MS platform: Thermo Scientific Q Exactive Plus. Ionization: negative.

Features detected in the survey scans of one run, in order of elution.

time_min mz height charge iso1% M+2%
12.63 437.2908 2.4e7 1 27 4
12.63 783.6007 3.5e6 1 52 17
12.63 476.3015 1.7e6 1 32 -
12.64 459.2732 1.6e6 1 27 -
12.64 481.1080 1.5e6 1 15 -
12.65 467.2475 1.1e6 1 27 -
12.66 425.2912 1.3e6 1 24 14
12.66 431.1842 1.1e6 - - -
12.67 239.1291 2.5e6 1 12 -
12.67 383.0775 1.6e6 1 22 -
12.67 481.2634 1.1e6 1 28 -
12.71 435.2753 1.9e6 1 27 -
12.73 459.2024 9.0e6 1 28 5
12.73 319.1915 3.5e6 1 21 -
12.73 495.3330 2.9e6 1 31 -
12.73 116.9285 1.8e6 - - -
12.73 365.1969 1.7e6 1 25 -
12.73 507.1010 1.1e6 1 18 -
12.76 549.2891 3.2e6 1 34 6
12.76 194.0823 3.1e6 1 10 -
12.80 313.2387 5.9e6 1 19 2
12.80 741.1461 1.8e6 1 40 11
12.80 407.3281 1.1e6 1 26 -
12.84 489.1305 2.0e6 1 18 -
12.85 785.1950 1.5e6 1 44 11
12.88 553.1431 1.0e6 1 18 -
12.94 553.1432 1.7e6 1 20 -
12.96 383.3280 1.7e6 1 23 -
12.97 315.2540 5.3e6 1 20 2
12.98 438.2625 1.2e6 1 24 -
12.98 564.3305 1.2e6 1 30 -
13.00 437.2906 6.6e6 1 27 4
13.00 116.9285 1.3e6 - - -
13.00 391.2851 1.0e6 1 28 -
13.03 481.3534 8.7e6 1 31 6
13.03 617.1550 1.3e6 1 22 -
13.04 485.3273 2.0e6 1 32 5
13.07 476.2784 5.5e6 1 26 4
13.07 564.3305 6.6e6 1 31 6
13.07 315.2540 5.0e6 1 18 -
13.07 409.3435 1.2e6 1 26 -
13.09 553.1431 1.3e6 - - -
13.10 910.6706 1.5e6 1 55 -
13.10 555.2996 1.4e6 1 30 -
13.10 523.3642 1.2e6 1 37 -
13.11 391.2852 1.4e8 1 26 4
13.11 437.2906 1.3e8 1 28 4
13.11 783.6002 9.3e7 1 52 15
13.11 476.3016 6.7e6 1 32 5
13.11 781.5851 5.9e6 1 51 -
13.11 805.5831 4.6e6 1 56 16
13.11 834.6719 2.6e6 1 22 -
13.11 427.2620 2.6e6 1 27 28
13.11 454.2809 2.4e6 1 28 6
13.11 116.9285 2.1e6 - - -
13.11 231.9317 1.1e6 - - -
13.13 389.2697 7.2e6 1 26 27
13.13 533.1202 4.1e6 1 19 -
13.13 435.2752 3.3e6 1 25 -
13.13 572.1310 1.2e6 - - -
13.13 84.0090 1.2e6 1 4 -
13.14 459.2728 2.4e6 1 30 5
13.15 415.2813 3.3e6 1 24 3
13.17 452.2783 1.9e6 1 25 -
13.17 617.1550 1.5e6 1 23 -
13.19 597.1326 5.5e6 1 21 3
13.19 265.1480 4.0e6 1 12 4
13.19 636.1435 1.6e6 1 21 -
13.21 481.3535 7.1e6 1 31 6
13.21 309.1531 1.4e6 1 17 -
13.21 540.3309 1.2e6 - - -
13.22 347.2229 1.1e6 1 24 -
13.23 449.3273 1.4e6 1 29 5
13.24 479.3378 1.1e6 1 30 -
13.25 699.3806 2.0e6 1 36 10
13.26 661.1449 2.5e6 1 22 4
13.28 112.9855 2.7e6 - - -
13.29 452.2779 2.2e7 1 24 4
13.29 520.2654 1.0e6 1 23 -
13.31 725.1571 1.7e6 1 25 -
13.32 271.2278 5.8e6 1 17 1
13.32 533.1203 1.2e6 1 24 3
13.34 540.3306 1.8e7 1 27 5
13.34 597.1325 5.2e6 1 22 3
13.34 636.1433 1.4e6 1 24 4
13.38 661.1449 4.1e6 1 22 4
13.38 700.1559 1.5e6 1 23 -
13.41 429.2970 1.4e6 1 23 3
13.42 439.2466 1.4e6 1 21 4
13.46 725.1573 2.2e6 1 24 4
13.46 764.1904 1.4e6 1 26 4
13.47 233.1546 4.8e6 1 16 -
13.50 789.1926 1.6e6 1 29 4
13.50 436.2833 1.3e6 - - -
13.58 297.2435 1.1e7 1 19 2
13.58 661.1451 1.1e6 1 25 4
13.60 116.9285 1.5e6 - - -
13.67 571.2885 1.7e6 1 28 7
13.80 84.0091 1.0e6 - - -
13.86 347.1714 1.1e7 1 21 6
13.86 250.1448 2.9e6 1 15 -
13.86 386.1823 1.5e6 1 20 5
13.89 475.3427 1.7e6 1 32 5
13.93 367.2463 2.1e6 1 21 3
13.95 299.2588 1.4e8 1 20 2
13.95 421.2955 4.1e7 1 27 4
13.95 751.6090 2.1e7 1 55 16
13.95 375.2896 7.5e6 1 26 3
13.95 675.5561 5.2e6 1 43 14
13.95 483.2419 5.0e6 1 28 3
13.95 599.5251 3.3e6 1 41 7
13.95 311.1686 2.2e6 1 15 4
13.95 469.3317 2.1e6 1 28 5
13.95 453.2620 1.7e6 1 22 2
13.95 345.2643 1.5e6 1 22 -
13.95 335.2357 1.4e6 1 20 32
13.95 443.2775 1.2e6 1 27 -
13.95 507.3689 1.1e6 1 37 -
13.97 84.0090 1.7e6 1 5 -
13.98 389.2696 1.7e6 1 23 -
14.02 368.2803 3.3e6 1 23 3
14.02 84.0090 1.3e6 - - -
14.07 84.0090 1.2e6 - - -
14.08 297.2433 4.3e6 1 19 2
14.15 112.9855 3.7e6 1 2 -
14.18 271.2279 2.2e6 1 17 -
14.19 84.0090 1.3e6 - - -
14.21 305.1758 6.2e6 1 20 2
14.26 403.2852 2.8e6 1 28 3
14.28 84.0090 1.5e6 - - -
14.30 481.2990 3.4e6 1 30 3
14.43 271.2276 2.3e7 1 17 1
14.43 84.0090 2.3e6 - - -
14.43 356.2440 1.5e6 1 21 -
14.43 144.9234 1.3e6 - - -
14.50 84.0090 3.4e6 1 4 1
14.51 100.9335 3.0e6 - - -
14.59 339.2328 1.3e7 1 25 3
14.60 106.0410 1.4e6 1 5 -
14.66 144.9234 1.1e6 - - -
14.68 341.2120 1.2e6 1 24 3
14.68 481.2990 1.1e6 1 32 3
14.71 106.0409 1.8e6 - - -
14.75 144.9233 1.7e6 - - -
14.78 84.0090 2.7e6 - - -
14.79 116.9284 1.8e6 - - -
14.79 100.9335 3.7e6 - - -
14.79 115.9206 3.7e6 - - -
14.79 144.9234 2.4e6 - - -
14.81 84.0090 2.2e6 - - -
14.83 293.1792 2.4e6 1 15 4
14.84 144.9234 2.1e6 1 1 -
14.86 84.0091 1.5e6 - - -
14.87 100.9335 3.0e6 - - -
14.89 84.0090 1.7e6 1 3 -
14.94 106.0410 1.1e6 - - -
14.97 112.9855 3.8e6 - - -
14.97 144.9234 1.2e6 - - -
15.03 100.9336 1.2e6 - - -
15.07 112.9855 3.8e6 - - -
15.11 84.0091 1.2e6 - - -
15.14 100.9335 1.6e6 - - -
15.22 115.9206 3.2e6 - - -
15.22 144.9234 2.0e6 - - -
15.24 100.9335 3.9e6 - - -
15.24 115.9206 3.8e6 - - -
15.26 453.3946 7.4e6 1 30 5
15.26 100.9335 3.6e6 - - -
15.36 100.9335 2.4e6 - - -
15.36 144.9234 1.5e6 - - -
15.36 459.3477 1.5e6 1 31 5
15.44 100.9335 2.7e6 - - -
15.44 144.9234 1.9e6 - - -
15.44 84.0090 1.3e6 - - -
15.46 84.0090 1.2e6 - - -
15.50 84.0091 1.1e6 - - -
15.53 84.0090 1.5e6 - - -
15.53 100.9336 1.2e6 - - -
15.59 84.0090 1.2e6 - - -
15.61 84.0090 1.3e6 - - -
15.64 144.9234 1.2e6 - - -
15.64 345.2435 1.1e6 1 25 3
15.69 106.0410 1.3e6 1 5 -
15.71 84.0090 1.3e6 - - -
15.75 84.0090 1.1e6 - - -
15.77 84.0091 1.3e6 - - -
15.79 106.0410 1.6e6 1 5 -
15.81 84.0091 1.1e6 - - -
15.83 84.0091 1.2e6 - - -
15.86 84.0090 2.0e6 1 4 -
15.88 112.9856 1.6e6 - - -
15.89 84.0091 2.1e6 1 3 -
16.04 84.0091 1.4e6 - - -
16.05 115.9207 3.4e6 - - -
16.05 100.9336 3.0e6 - - -
16.07 144.9235 1.9e6 - - -
16.07 573.4524 1.1e6 1 38 -
16.09 465.3042 3.5e6 1 29 3
16.10 100.9335 3.2e6 - - -
16.10 591.3900 2.3e6 1 38 8
